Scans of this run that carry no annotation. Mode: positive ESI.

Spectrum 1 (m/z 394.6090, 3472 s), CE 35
#1 (293.361,60%)
#2 (313.214,46%)
#3 (339.166,57%)
#4 (341.299,100%)
#5 (352.135,38%)
#6 (363.302,100%)
#7 (367.092,30%)

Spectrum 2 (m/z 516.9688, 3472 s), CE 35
#1 (232.033,15%)
#2 (313.056,12%)
#3 (408.990,38%)
#4 (508.524,100%)

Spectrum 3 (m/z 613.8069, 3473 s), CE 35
#1 (270.119,22%)
#2 (272.245,28%)
#3 (286.889,16%)
#4 (377.314,18%)
#5 (384.089,10%)
#6 (385.346,50%)
#7 (415.368,79%)
#8 (454.741,21%)
#9 (466.054,28%)
#10 (493.317,23%)
#11 (495.212,23%)
#12 (554.344,17%)
#13 (585.143,46%)
#14 (585.821,44%)
#15 (592.240,100%)
#16 (595.357,75%)
#17 (596.444,24%)

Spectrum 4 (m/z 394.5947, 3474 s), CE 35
#1 (113.982,14%)
#2 (212.206,7%)
#3 (222.817,12%)
#4 (235.989,9%)
#5 (241.238,34%)
#6 (259.327,6%)
#7 (281.312,44%)
#8 (294.970,37%)
#9 (307.379,19%)
#10 (319.183,35%)
#11 (357.885,7%)
#12 (375.846,9%)
#13 (377.198,100%)

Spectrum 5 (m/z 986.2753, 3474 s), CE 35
#1 (456.473,7%)
#2 (724.417,8%)
#3 (810.509,5%)
#4 (811.695,6%)
#5 (856.252,26%)
#6 (937.405,46%)
#7 (941.281,100%)
#8 (944.714,15%)
#9 (949.537,5%)
#10 (954.269,6%)
#11 (954.876,16%)
#12 (956.445,23%)
#13 (957.976,39%)
#14 (962.573,7%)
#15 (970.254,6%)

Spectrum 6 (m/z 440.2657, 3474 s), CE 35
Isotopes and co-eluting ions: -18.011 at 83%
#1 (185.213,44%)
#2 (210.798,84%)
#3 (339.044,84%)
#4 (365.837,100%)
#5 (394.391,30%)
#6 (405.429,29%)
#7 (421.802,67%)

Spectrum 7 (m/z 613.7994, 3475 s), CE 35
#1 (371.742,100%)
#2 (455.386,43%)
#3 (485.371,36%)
#4 (505.338,43%)
#5 (554.574,49%)

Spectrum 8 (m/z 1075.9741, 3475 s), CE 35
#1 (294.532,93%)
#2 (792.831,100%)

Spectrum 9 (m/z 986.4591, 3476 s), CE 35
#1 (385.145,79%)
#2 (574.353,9%)
#3 (685.401,13%)
#4 (966.572,100%)

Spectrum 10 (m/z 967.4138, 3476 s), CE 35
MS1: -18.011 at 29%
#1 (781.395,10%)
#2 (934.193,100%)

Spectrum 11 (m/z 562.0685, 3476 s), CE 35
#1 (330.331,21%)
#2 (353.199,100%)
#3 (516.330,22%)
#4 (526.380,74%)

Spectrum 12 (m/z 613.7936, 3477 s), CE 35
#1 (228.883,14%)
#2 (387.303,16%)
#3 (411.921,24%)
#4 (447.342,32%)
#5 (537.763,21%)
#6 (540.100,66%)
#7 (595.245,100%)
#8 (597.645,20%)

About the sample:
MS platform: LTQ-FT (Thermo Fisher Scientific)
This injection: a blank or control run
Data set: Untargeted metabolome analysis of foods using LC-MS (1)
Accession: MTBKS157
